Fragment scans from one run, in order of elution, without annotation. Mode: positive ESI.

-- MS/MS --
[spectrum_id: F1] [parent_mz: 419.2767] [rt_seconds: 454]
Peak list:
93.0708 [6]
117.0687 [6]
121.1033 [5]
129.0896 [13]
135.0803 [6]
141.0712 [6]
142.0598 [5]
148.1172 [6]
150.0686 [6]
155.0699 [6]
161.1333 [5]
180.0984 [6]
191.1411 [6]
193.0503 [5]
195.0718 [6]
199.0929 [5]
199.8144 [6]
203.1778 [6]
204.1707 [5]
218.1230 [7]
219.1427 [5]
225.1003 [5]
228.1225 [6]
237.2000 [5]
244.1724 [6]
293.1366 [9]
305.0367 [5]
311.1535 [6]
313.1624 [6]
320.3688 [6]
330.2458 [5]
344.2444 [5]
362.3527 [6]
376.2607 [7]
404.4544 [5]
419.2755 [100]

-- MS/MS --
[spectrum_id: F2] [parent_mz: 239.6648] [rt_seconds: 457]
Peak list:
93.0709 [22]
95.0858 [18]
104.0511 [24]
107.0817 [17]
135.0735 [21]
136.0641 [25]
137.0702 [17]
144.0785 [17]
150.0803 [27]
157.0915 [32]
160.0759 [24]
165.1116 [23]
167.0711 [22]
168.0826 [25]
171.1218 [18]
180.1757 [21]
181.0878 [41]
182.0926 [19]
190.1056 [24]
196.1028 [41]
200.2025 [34]
203.1168 [49]
203.7904 [18]
204.1179 [100]
215.1796 [21]
217.9645 [26]
218.1368 [66]
224.1277 [21]
227.1450 [19]
233.1064 [19]

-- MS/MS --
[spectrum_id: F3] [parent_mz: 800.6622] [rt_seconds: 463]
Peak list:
75.1071 [6]
81.0714 [8]
113.0540 [6]
125.0019 [6]
135.0828 [6]
138.0538 [6]
164.9227 [7]
184.0727 [100]
190.8995 [7]
211.2266 [7]
247.2387 [12]
263.0618 [6]
264.2702 [42]
266.2860 [7]
282.2846 [10]
283.2799 [7]
356.3526 [7]
358.3081 [7]
366.2153 [8]
370.7254 [7]
405.2986 [7]
418.2708 [6]
419.1535 [6]
471.4681 [10]
501.2256 [10]
502.9628 [6]
528.0357 [6]
602.5913 [7]
603.5927 [8]
620.5915 [20]
621.5983 [10]
659.6786 [6]
661.5435 [7]
662.6149 [8]
783.5646 [6]
783.6454 [8]

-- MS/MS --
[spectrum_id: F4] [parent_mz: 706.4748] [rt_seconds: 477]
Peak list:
89.0591 [12]
124.9974 [11]
130.0456 [11]
140.0180 [16]
165.0963 [16]
177.1164 [18]
184.0724 [100]
185.0799 [18]
189.2060 [13]
190.0463 [11]
205.1055 [18]
247.2071 [12]
265.2264 [13]
273.2169 [11]
291.2325 [24]
322.2398 [11]
335.2590 [22]
340.2908 [11]
349.2395 [12]
350.2268 [12]
350.2731 [12]
363.2825 [17]
364.1906 [11]
365.3333 [12]
369.3030 [11]
377.2726 [14]
405.3000 [24]
407.2821 [20]
407.3137 [12]
409.2301 [12]
412.8494 [11]
419.2946 [12]
421.2683 [14]
564.5428 [16]
565.5395 [12]
662.4589 [16]

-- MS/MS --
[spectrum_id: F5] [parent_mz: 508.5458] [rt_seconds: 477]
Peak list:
48.0781 [8]
85.1010 [8]
89.0611 [8]
95.0855 [8]
98.9850 [9]
99.0435 [8]
99.0791 [8]
110.1164 [10]
140.0689 [12]
151.0640 [7]
155.0158 [8]
170.9971 [7]
184.0762 [14]
197.0649 [7]
211.1139 [9]
216.0641 [8]
254.2800 [7]
255.2985 [7]
265.1034 [8]
281.0595 [7]
284.3001 [9]
285.3009 [14]
302.2561 [7]
327.3513 [7]
337.1818 [7]
359.0724 [7]
363.3717 [7]
364.2968 [7]
365.1548 [7]
369.3361 [21]
370.3366 [12]
371.3515 [9]
376.3922 [9]
378.0987 [7]
449.3293 [12]
508.5454 [100]

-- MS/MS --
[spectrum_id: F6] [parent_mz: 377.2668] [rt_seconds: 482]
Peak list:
86.0958 [43]
95.0838 [67]
100.0212 [55]
107.0838 [53]
109.0665 [70]
111.0340 [44]
119.0950 [77]
121.0619 [46]
133.1032 [54]
135.1142 [55]
137.1167 [54]
138.0912 [49]
149.1133 [46]
152.1458 [49]
157.1290 [76]
159.0710 [68]
159.1186 [75]
179.1420 [71]
182.0860 [58]
183.0797 [54]
195.0899 [54]
207.1355 [51]
229.0845 [75]
229.1928 [52]
233.1854 [49]
240.2777 [47]
256.2013 [58]
276.1127 [78]
278.1445 [45]
279.1366 [48]
306.0695 [62]
321.3127 [53]
336.1897 [46]
359.3400 [93]
360.3353 [100]
366.1164 [60]

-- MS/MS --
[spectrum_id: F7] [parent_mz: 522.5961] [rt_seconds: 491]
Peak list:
83.0883 [9]
95.0817 [7]
98.1039 [7]
101.0254 [11]
121.0639 [7]
126.0596 [8]
127.0749 [7]
140.0647 [8]
142.1569 [7]
149.0961 [7]
155.0080 [10]
184.0729 [12]
184.8913 [7]
191.1190 [7]
195.0912 [7]
202.0375 [9]
209.0909 [8]
223.1718 [8]
252.2708 [7]
253.2346 [6]
255.1901 [7]
267.1913 [7]
270.3182 [10]
271.3174 [9]
279.1860 [6]
307.2351 [7]
334.3369 [8]
344.3033 [6]
363.3142 [7]
376.2104 [8]
425.3902 [7]
443.3192 [8]
473.3295 [7]
495.2085 [8]
504.4208 [7]
522.5972 [100]

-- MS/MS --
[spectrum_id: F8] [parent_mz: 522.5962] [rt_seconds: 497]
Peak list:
95.0875 [17]
109.0986 [7]
124.9981 [10]
131.1016 [7]
140.0665 [16]
150.1319 [7]
153.0886 [7]
195.0662 [8]
209.1054 [7]
210.0723 [8]
211.0934 [8]
225.0525 [11]
226.0287 [8]
253.1010 [9]
253.2537 [8]
259.1973 [7]
269.1315 [7]
270.3140 [10]
272.3171 [7]
282.2812 [8]
283.1224 [8]
295.2227 [9]
305.1587 [7]
308.1558 [9]
333.2798 [9]
383.3513 [8]
440.2901 [9]
460.2441 [7]
461.1999 [7]
462.3532 [7]
475.2994 [8]
475.3600 [12]
505.1846 [10]
508.1915 [8]
519.3019 [9]
522.5970 [100]

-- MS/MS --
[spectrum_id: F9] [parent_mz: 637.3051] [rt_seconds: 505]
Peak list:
83.0485 [13]
91.0529 [14]
121.8856 [13]
147.1198 [14]
155.0155 [14]
163.0186 [14]
187.1063 [14]
189.1694 [14]
203.1212 [17]
237.0745 [13]
252.2615 [13]
284.1236 [16]
301.1475 [15]
305.1657 [13]
305.2409 [14]
328.1469 [14]
333.3163 [14]
335.2178 [26]
337.0254 [47]
337.0939 [16]
341.2035 [15]
342.2999 [13]
353.3471 [14]
379.2814 [20]
390.9453 [14]
393.0898 [53]
471.1181 [16]
525.1799 [63]
526.1966 [24]
527.2047 [15]
548.2644 [13]
581.2441 [100]
581.3166 [16]
582.2493 [23]
603.5455 [14]
637.3054 [44]

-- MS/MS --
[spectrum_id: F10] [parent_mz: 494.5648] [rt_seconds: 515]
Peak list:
89.0815 [6]
109.0986 [7]
119.0796 [9]
121.0668 [9]
128.0717 [8]
132.0387 [8]
133.0832 [7]
140.0690 [17]
141.0711 [6]
147.1199 [6]
156.1435 [6]
165.0526 [9]
178.1056 [7]
184.0750 [7]
190.0597 [7]
192.1785 [8]
193.0696 [7]
208.0976 [8]
210.2249 [7]
219.2044 [8]
263.2745 [6]
264.2395 [6]
267.0939 [6]
281.1990 [6]
309.1649 [6]
365.1769 [7]
395.2131 [8]
403.3077 [7]
417.3153 [6]
423.3755 [6]
439.7938 [6]
447.3041 [7]
452.2828 [9]
491.4733 [9]
492.3337 [9]
494.5651 [100]

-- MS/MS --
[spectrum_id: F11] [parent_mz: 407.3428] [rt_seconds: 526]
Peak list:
86.0969 [7]
103.0394 [8]
122.0677 [6]
124.0855 [5]
133.0618 [7]
139.9896 [5]
149.1277 [6]
166.0656 [6]
178.1667 [6]
182.0801 [5]
184.0774 [12]
185.0901 [6]
186.0772 [6]
186.2128 [5]
194.1234 [5]
194.9968 [5]
208.0891 [5]
209.1111 [5]
209.1370 [5]
213.1257 [6]
221.1778 [5]
231.0591 [5]
252.2740 [6]
260.9893 [11]
263.2453 [7]
263.2937 [5]
264.2682 [10]
265.2715 [6]
266.1300 [6]
267.2889 [7]
270.3296 [6]
271.0720 [5]
287.2648 [5]
305.2177 [6]
349.1481 [5]
407.3422 [100]

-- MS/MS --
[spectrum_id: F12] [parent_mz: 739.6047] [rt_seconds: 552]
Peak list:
89.0588 [9]
138.1321 [9]
143.8970 [12]
146.9830 [12]
149.1373 [10]
164.9913 [9]
184.0735 [100]
185.0756 [30]
186.0764 [20]
204.0910 [11]
236.1661 [10]
255.2250 [9]
270.2298 [9]
281.3356 [9]
293.2248 [10]
307.1863 [9]
308.1416 [9]
313.2783 [13]
378.3045 [12]
379.2764 [10]
381.2965 [99]
382.2990 [22]
383.2445 [9]
404.1864 [9]
414.3724 [9]
442.2817 [10]
445.3051 [9]
537.5255 [10]
538.5302 [10]
559.4813 [12]
599.5029 [70]
599.6019 [9]
600.5064 [27]
603.5320 [19]
683.5015 [23]
736.5186 [12]

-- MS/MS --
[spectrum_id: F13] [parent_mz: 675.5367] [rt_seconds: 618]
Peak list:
89.0627 [10]
118.0946 [8]
125.0838 [11]
126.0550 [8]
133.1052 [9]
138.0955 [8]
157.1037 [9]
184.0735 [100]
185.0732 [14]
186.0770 [18]
200.0671 [8]
205.0946 [9]
207.1218 [9]
217.1988 [9]
219.1395 [10]
219.1837 [10]
268.2633 [8]
294.2671 [8]
307.1896 [8]
311.2583 [9]
338.3354 [9]
340.3620 [12]
348.2572 [8]
402.2343 [8]
489.3512 [9]
510.5507 [12]
517.4005 [9]
531.4296 [10]
533.4625 [9]
537.4968 [20]
538.5173 [11]
560.4318 [9]
591.5671 [9]
627.3521 [8]
673.5024 [15]
673.5423 [9]

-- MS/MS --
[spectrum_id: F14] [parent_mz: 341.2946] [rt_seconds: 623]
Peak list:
86.1012 [10]
89.1134 [4]
91.0282 [6]
95.0836 [5]
95.1010 [8]
121.1012 [10]
130.0634 [8]
143.0577 [5]
148.0711 [5]
149.1373 [5]
158.0802 [24]
159.0894 [14]
159.1108 [4]
165.0985 [5]
171.0921 [15]
172.0947 [10]
173.1052 [8]
185.1067 [7]
199.1180 [4]
203.0728 [4]
206.1607 [4]
221.1865 [5]
228.2304 [5]
256.0830 [5]
260.1100 [6]
272.2053 [4]
274.0220 [5]
283.2091 [4]
296.2905 [11]
297.1796 [5]
302.2002 [5]
303.2931 [7]
314.2781 [4]
339.3464 [8]
339.7300 [4]
341.2938 [100]

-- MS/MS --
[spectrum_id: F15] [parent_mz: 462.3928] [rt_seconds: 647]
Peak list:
93.0670 [57]
96.0982 [63]
97.1004 [79]
104.0305 [78]
108.0733 [60]
123.0382 [81]
125.0794 [72]
130.0659 [77]
178.1190 [55]
183.1710 [54]
211.0871 [68]
212.0985 [100]
221.8939 [62]
226.0497 [73]
237.2092 [78]
242.2810 [93]
260.2000 [83]
261.1436 [55]
305.1102 [68]
322.3466 [54]
354.2668 [68]
369.3485 [70]
371.2074 [66]
377.2523 [65]
393.3583 [72]
409.1372 [73]
415.1986 [76]
420.3545 [55]
424.4603 [84]
427.3894 [59]
435.3947 [56]
442.3657 [72]
445.3810 [61]
447.4264 [93]
459.4825 [74]
460.4703 [62]

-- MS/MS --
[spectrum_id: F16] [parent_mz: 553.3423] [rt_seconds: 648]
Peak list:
86.0976 [14]
125.0729 [13]
150.0881 [15]
223.1333 [16]
226.1573 [14]
235.0435 [12]
249.2177 [13]
254.2864 [19]
257.0703 [15]
264.2008 [14]
264.2667 [22]
268.2972 [13]
268.3234 [13]
270.2731 [16]
271.2848 [13]
282.3157 [26]
283.1525 [14]
287.2345 [12]
308.1174 [20]
309.1126 [12]
312.2911 [13]
369.3866 [13]
420.3503 [12]
441.2285 [29]
475.3774 [13]
492.5553 [19]
497.2780 [58]
498.2895 [28]
510.5693 [13]
513.4749 [14]
521.2337 [16]
532.5833 [14]
534.5762 [22]
535.3094 [12]
550.6283 [100]
551.6327 [80]

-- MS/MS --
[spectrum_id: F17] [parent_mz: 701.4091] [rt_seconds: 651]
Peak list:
97.1005 [10]
109.1029 [8]
121.1078 [9]
125.0819 [8]
138.1355 [9]
155.0156 [9]
181.1964 [9]
184.0742 [100]
184.1064 [10]
184.1306 [10]
185.0742 [9]
187.1499 [10]
219.2077 [9]
260.1746 [11]
264.2644 [14]
265.2555 [11]
265.3267 [10]
282.2746 [13]
283.2832 [9]
307.2878 [9]
313.2717 [8]
337.2743 [10]
338.2791 [22]
339.2883 [19]
340.2878 [14]
346.2688 [9]
364.2666 [14]
439.2068 [10]
473.0966 [9]
495.2640 [9]
562.5338 [10]
563.5389 [9]
607.4037 [12]
680.4710 [8]
685.4357 [9]
701.4107 [40]

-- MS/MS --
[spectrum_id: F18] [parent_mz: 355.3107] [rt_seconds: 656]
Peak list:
118.0838 [10]
120.0424 [16]
121.1075 [14]
121.8788 [9]
131.0810 [9]
143.0565 [9]
144.0806 [6]
148.0856 [10]
149.1227 [8]
153.0023 [9]
158.0737 [11]
159.0907 [11]
171.0928 [12]
172.0927 [9]
184.1109 [8]
188.1107 [7]
213.1400 [8]
214.1162 [7]
214.2529 [8]
227.1745 [6]
231.1404 [8]
231.2100 [7]
252.1506 [7]
253.0794 [12]
254.1413 [9]
254.2508 [8]
255.1264 [9]
256.1530 [9]
260.9248 [8]
284.2945 [9]
294.1580 [11]
309.2765 [6]
312.3218 [8]
353.2830 [6]
353.3540 [8]
355.3104 [100]

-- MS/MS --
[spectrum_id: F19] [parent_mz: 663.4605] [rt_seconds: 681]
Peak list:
103.0961 [10]
121.0663 [10]
132.1029 [10]
145.9938 [11]
191.1853 [12]
197.0677 [10]
211.2007 [17]
247.2408 [23]
250.2515 [12]
252.2657 [14]
264.2700 [100]
265.2703 [39]
276.2449 [10]
278.2847 [14]
282.2774 [43]
286.3227 [10]
296.2919 [10]
297.2238 [10]
363.2543 [11]
439.2067 [10]
475.3521 [11]
521.4593 [40]
522.4657 [14]
551.3252 [20]
608.3972 [11]
615.5207 [10]
617.2875 [10]
619.5267 [10]
644.6230 [15]
646.6364 [12]
647.6445 [11]
648.6192 [12]
660.5496 [10]
660.6445 [10]
661.4736 [23]
661.6353 [13]

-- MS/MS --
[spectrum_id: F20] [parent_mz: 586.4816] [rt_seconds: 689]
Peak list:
62.8856 [8]
108.0838 [8]
109.0780 [12]
118.0841 [10]
124.0844 [14]
139.0811 [9]
145.1016 [8]
146.0826 [9]
150.0761 [9]
195.1053 [8]
203.1186 [7]
207.1241 [12]
212.0884 [8]
232.1455 [9]
239.1360 [8]
241.0518 [9]
283.2566 [9]
284.3114 [8]
307.3127 [21]
308.2942 [35]
309.1986 [10]
309.3067 [8]
318.1388 [9]
323.2862 [9]
325.3203 [16]
353.2130 [8]
375.3440 [9]
400.3439 [9]
417.3527 [11]
453.3750 [11]
499.3362 [9]
533.4813 [8]
536.5251 [8]
539.4380 [10]
584.6105 [18]
586.4803 [100]

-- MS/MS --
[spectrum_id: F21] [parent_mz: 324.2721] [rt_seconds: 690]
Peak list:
85.0091 [15]
91.0529 [12]
95.0817 [12]
99.0167 [12]
100.0230 [11]
109.0280 [12]
112.0235 [12]
116.0493 [13]
117.0579 [11]
132.0547 [14]
140.0460 [11]
152.1137 [11]
161.1079 [10]
166.0629 [10]
173.1323 [14]
174.1093 [11]
177.1281 [14]
182.0803 [11]
183.1090 [13]
198.1068 [10]
209.1139 [14]
213.0705 [15]
221.1511 [13]
224.1468 [11]
226.1183 [12]
229.1534 [12]
268.3070 [13]
277.2563 [14]
280.1134 [12]
282.3101 [12]
284.2841 [12]
286.3120 [10]
291.2404 [10]
322.2429 [13]
322.3381 [10]
324.2742 [100]

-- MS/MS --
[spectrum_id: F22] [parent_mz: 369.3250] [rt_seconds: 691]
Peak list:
85.0275 [8]
88.0750 [7]
101.0668 [17]
101.0915 [8]
102.1274 [9]
106.0842 [12]
107.0841 [9]
130.0636 [7]
135.0803 [8]
145.0727 [9]
148.0930 [8]
149.1399 [8]
150.1295 [9]
158.0825 [15]
159.0904 [7]
174.0569 [8]
177.1652 [9]
185.1077 [7]
187.1171 [8]
218.1727 [9]
230.2078 [8]
247.2477 [8]
255.1775 [8]
265.1225 [7]
269.1543 [9]
271.0524 [10]
279.2226 [7]
298.3083 [8]
311.1850 [10]
319.1141 [8]
324.3261 [12]
325.3190 [7]
333.2690 [8]
335.2314 [8]
367.3227 [7]
369.3264 [100]

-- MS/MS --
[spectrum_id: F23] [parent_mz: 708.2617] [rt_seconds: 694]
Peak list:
133.0811 [16]
150.1414 [15]
169.0838 [18]
174.1510 [13]
177.1331 [13]
184.0744 [69]
199.1683 [14]
221.1538 [25]
230.0838 [18]
255.2247 [17]
264.2650 [14]
335.2855 [15]
426.3372 [14]
475.2965 [23]
482.5268 [13]
556.2606 [18]
563.4928 [19]
565.5644 [21]
589.4800 [13]
649.3787 [15]
663.4350 [24]
663.4677 [18]
667.2324 [100]
667.3931 [13]
668.2527 [35]
669.2372 [41]
669.3194 [17]
670.2333 [47]
685.2416 [18]
695.4427 [19]
704.6013 [19]
705.4253 [14]
705.5876 [19]
706.4771 [39]
706.5291 [22]
706.6715 [21]

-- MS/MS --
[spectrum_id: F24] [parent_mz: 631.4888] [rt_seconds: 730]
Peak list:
83.0866 [17]
95.0828 [15]
110.0684 [14]
123.1155 [14]
125.1352 [13]
132.1004 [14]
149.1351 [16]
181.1349 [17]
213.1230 [14]
219.2253 [15]
233.2339 [13]
250.2514 [21]
257.2554 [15]
264.2658 [31]
268.2585 [14]
277.0879 [14]
283.2665 [16]
285.1364 [14]
314.2740 [26]
317.2281 [13]
319.2635 [14]
327.2690 [17]
351.3660 [15]
363.1821 [18]
375.2498 [15]
386.3411 [17]
394.4356 [15]
413.4429 [17]
489.3829 [14]
583.5468 [14]
593.4893 [14]
611.5616 [14]
628.4958 [16]
628.6241 [14]
629.5410 [16]
631.4895 [100]

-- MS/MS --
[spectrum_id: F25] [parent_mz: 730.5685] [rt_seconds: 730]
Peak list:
86.0958 [7]
104.0671 [7]
114.1366 [8]
117.1355 [7]
118.0819 [7]
121.0597 [6]
125.0008 [7]
134.0382 [9]
135.1151 [7]
137.1351 [7]
151.9472 [6]
163.1507 [8]
180.0450 [6]
184.0732 [100]
236.1696 [6]
285.2639 [6]
291.2747 [6]
305.2854 [6]
306.2851 [10]
307.2925 [7]
322.3253 [7]
323.3075 [8]
327.2511 [6]
337.2792 [13]
338.2793 [9]
339.2886 [35]
340.2924 [19]
390.2729 [6]
393.2952 [11]
421.3827 [7]
502.3476 [8]
522.5689 [6]
589.5541 [9]
590.5349 [10]
727.5950 [6]
727.6401 [8]

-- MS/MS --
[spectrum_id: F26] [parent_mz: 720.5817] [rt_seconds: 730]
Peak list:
81.0643 [6]
86.0947 [6]
95.0857 [12]
99.1186 [8]
104.1056 [6]
120.9635 [7]
164.0100 [6]
179.1739 [6]
184.0738 [100]
185.0763 [27]
206.0698 [6]
280.3001 [8]
286.3124 [6]
306.2123 [7]
308.2921 [7]
341.2895 [9]
359.1815 [6]
361.2754 [6]
401.3506 [7]
461.2601 [7]
519.5153 [6]
524.6658 [7]
551.3202 [7]
577.5243 [10]
578.5201 [10]
579.3710 [6]
601.5210 [7]
605.5373 [10]
605.6036 [7]
633.5472 [7]
656.5627 [6]
672.5730 [7]
718.5541 [6]
718.8298 [6]
718.8530 [6]
720.5785 [10]

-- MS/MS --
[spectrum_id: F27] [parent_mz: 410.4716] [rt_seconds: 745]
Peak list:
85.1010 [9]
86.0923 [10]
106.0702 [9]
112.0924 [13]
118.0886 [8]
130.1569 [10]
132.1008 [8]
137.0585 [10]
137.1028 [10]
141.0881 [10]
173.0884 [9]
173.1354 [7]
177.1657 [7]
184.0738 [10]
186.2214 [21]
191.1443 [7]
204.1116 [11]
214.2567 [8]
222.0985 [9]
226.1130 [7]
228.2733 [7]
242.2885 [9]
265.1167 [10]
265.1426 [9]
301.2069 [9]
319.3138 [7]
323.1973 [9]
333.3570 [8]
347.3355 [10]
363.2661 [8]
368.3835 [8]
368.4178 [7]
370.9748 [8]
393.1779 [7]
396.3137 [8]
410.4728 [100]

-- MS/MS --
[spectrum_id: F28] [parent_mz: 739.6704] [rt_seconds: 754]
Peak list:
95.0451 [7]
101.0697 [8]
109.0968 [7]
123.1130 [9]
125.0887 [7]
127.0934 [7]
132.1098 [9]
155.0108 [6]
164.0051 [8]
175.0604 [7]
184.0730 [21]
188.0731 [7]
193.1556 [7]
207.1300 [7]
213.0884 [6]
227.2006 [7]
233.2463 [7]
235.1597 [6]
258.1524 [6]
260.1646 [100]
261.1670 [36]
262.1697 [11]
299.0606 [6]
313.1664 [7]
406.3042 [6]
454.4958 [7]
480.5256 [9]
481.5175 [9]
510.5522 [6]
512.5664 [6]
591.5931 [8]
599.5001 [12]
618.5427 [7]
719.5223 [7]
737.7222 [6]
739.6625 [8]

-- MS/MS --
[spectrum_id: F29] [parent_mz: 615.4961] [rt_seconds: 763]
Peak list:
46.9122 [21]
125.1284 [24]
133.0847 [20]
134.0633 [19]
137.1117 [17]
138.0933 [22]
139.0949 [18]
175.1416 [17]
187.1116 [21]
218.0670 [19]
221.1541 [20]
247.2039 [20]
256.2391 [21]
261.2141 [22]
286.3087 [18]
306.2812 [22]
311.3147 [21]
312.2960 [22]
313.2713 [37]
315.1811 [20]
345.2445 [17]
353.3469 [18]
367.1816 [19]
447.3038 [18]
481.5130 [27]
481.5733 [17]
482.5308 [21]
485.4985 [18]
507.4612 [18]
521.2287 [19]
523.2729 [17]
574.4908 [18]
611.5856 [17]
612.5593 [18]
613.5479 [24]
615.4999 [100]

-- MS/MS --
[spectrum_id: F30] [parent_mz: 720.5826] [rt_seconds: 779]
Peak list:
68.9308 [7]
83.0829 [7]
96.0942 [7]
101.0754 [8]
121.0988 [8]
124.9950 [7]
132.1003 [7]
133.9045 [9]
143.1136 [7]
155.0079 [8]
179.1295 [8]
184.0727 [100]
184.1082 [8]
185.0694 [12]
212.2327 [7]
213.1430 [7]
219.1749 [7]
225.1508 [8]
240.2372 [7]
265.2517 [17]
271.3206 [8]
291.3149 [8]
297.1351 [10]
454.4857 [7]
455.5012 [7]
463.4648 [7]
483.4375 [7]
511.4181 [8]
553.4611 [7]
577.5157 [11]
578.5282 [9]
579.5341 [7]
584.5057 [7]
717.5488 [9]
717.8042 [10]
718.8168 [15]

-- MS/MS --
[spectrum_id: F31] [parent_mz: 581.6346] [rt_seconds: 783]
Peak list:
102.0711 [7]
109.1048 [9]
122.0194 [8]
151.1150 [9]
174.1250 [8]
193.0834 [9]
194.0984 [9]
215.1094 [7]
217.1521 [9]
248.9509 [7]
252.2642 [13]
254.2817 [10]
264.2340 [8]
264.2668 [100]
265.2736 [12]
269.3086 [8]
282.2801 [14]
282.3134 [9]
283.2844 [8]
327.2003 [8]
336.3605 [8]
493.5450 [8]
502.4920 [8]
520.5040 [7]
521.5137 [10]
536.5760 [66]
536.6851 [9]
537.5798 [33]
538.5807 [11]
541.4480 [7]
544.4819 [7]
545.5353 [8]
566.5333 [9]
579.3670 [7]
579.6562 [9]
581.6352 [16]

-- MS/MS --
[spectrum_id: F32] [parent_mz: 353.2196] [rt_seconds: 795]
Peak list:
52.9567 [10]
75.0519 [8]
95.9404 [8]
98.0567 [9]
98.9860 [10]
107.0561 [8]
110.9732 [9]
124.0876 [17]
148.0865 [100]
149.0718 [12]
149.0900 [15]
150.0735 [9]
172.0825 [16]
180.0876 [9]
183.9143 [8]
189.1186 [8]
197.8887 [8]
213.1129 [17]
214.1165 [7]
221.1424 [10]
228.1376 [8]
229.8672 [8]
230.1385 [82]
230.1863 [15]
231.0924 [7]
231.1272 [20]
232.1240 [8]
232.1493 [8]
241.1040 [7]
254.1370 [10]
255.1277 [8]
264.2687 [10]
273.1543 [9]
279.1230 [8]
296.1722 [9]
351.1896 [9]

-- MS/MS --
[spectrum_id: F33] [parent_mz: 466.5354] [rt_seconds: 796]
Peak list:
86.0976 [13]
101.0715 [10]
102.0912 [10]
104.1056 [12]
118.0839 [8]
181.0599 [8]
184.0707 [10]
187.0030 [9]
193.0807 [11]
195.9334 [8]
197.0759 [12]
207.0638 [8]
214.2561 [11]
223.0442 [8]
233.0729 [11]
240.0680 [9]
242.2937 [10]
243.1330 [8]
245.9680 [8]
264.2655 [10]
266.0522 [12]
270.9608 [10]
272.3008 [9]
278.7844 [10]
286.0768 [8]
286.1642 [8]
294.1857 [9]
320.9704 [13]
329.1991 [8]
345.1634 [8]
355.0979 [11]
361.2034 [8]
379.0730 [10]
380.1651 [14]
393.3977 [9]
466.5353 [100]

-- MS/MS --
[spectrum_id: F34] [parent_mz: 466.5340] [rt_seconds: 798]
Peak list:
130.9720 [15]
147.0185 [12]
151.1738 [12]
161.1055 [12]
166.8144 [18]
169.0038 [13]
170.0069 [15]
174.9985 [17]
184.0736 [30]
185.0790 [13]
188.1900 [13]
194.0431 [13]
195.0496 [17]
205.0465 [23]
207.0695 [16]
210.0464 [16]
210.9144 [15]
230.1415 [13]
236.9888 [13]
242.2782 [14]
256.0229 [12]
256.1724 [17]
264.2737 [13]
270.0160 [13]
277.1340 [12]
289.1850 [19]
296.1493 [13]
311.1465 [14]
316.1348 [15]
328.8710 [16]
336.8202 [13]
337.1632 [12]
343.8978 [12]
349.9363 [14]
353.2125 [13]
466.5334 [100]

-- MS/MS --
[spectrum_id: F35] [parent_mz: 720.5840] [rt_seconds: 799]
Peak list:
56.0634 [4]
96.9731 [4]
104.1096 [5]
109.1006 [5]
111.1198 [4]
121.1011 [5]
123.1154 [4]
125.0684 [4]
135.1196 [5]
155.0130 [5]
168.0696 [5]
177.1599 [4]
183.1279 [6]
184.0437 [4]
184.0731 [100]
185.0777 [12]
186.0826 [7]
213.0764 [6]
213.1156 [5]
230.1348 [4]
265.2682 [5]
272.1630 [4]
281.2125 [4]
312.2906 [7]
313.2644 [5]
361.2851 [4]
439.1481 [5]
450.1297 [4]
462.8620 [4]
508.5276 [4]
516.7367 [4]
575.5071 [6]
576.5119 [7]
577.5216 [26]
578.5219 [10]
579.5400 [8]

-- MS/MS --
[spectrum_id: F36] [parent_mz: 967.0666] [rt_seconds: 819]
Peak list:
147.0594 [8]
159.9670 [10]
168.0644 [8]
211.0818 [8]
214.9228 [10]
232.8937 [8]
232.9332 [9]
245.9522 [9]
261.9246 [7]
262.0050 [9]
284.9178 [8]
293.9605 [8]
302.0345 [10]
318.8725 [11]
345.8837 [9]
364.8921 [8]
366.0968 [8]
510.1424 [8]
662.8058 [7]
704.1462 [7]
740.3251 [13]
785.1109 [7]
790.2490 [12]
809.3961 [7]
820.5524 [8]
820.6094 [10]
848.0999 [8]
868.1304 [8]
877.5914 [8]
880.3730 [8]
922.0155 [100]
922.1609 [11]
923.0053 [14]
923.9425 [8]
924.0134 [7]
927.0386 [8]

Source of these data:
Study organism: Pseudomonas aeruginosa group
Mass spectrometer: maXis
Material: sputum culture in artificial CF medium
Health: cystic fibrosis
Setting: pH 8
Project: WinCF pH Experiments
Keywords: cystic fibrosis
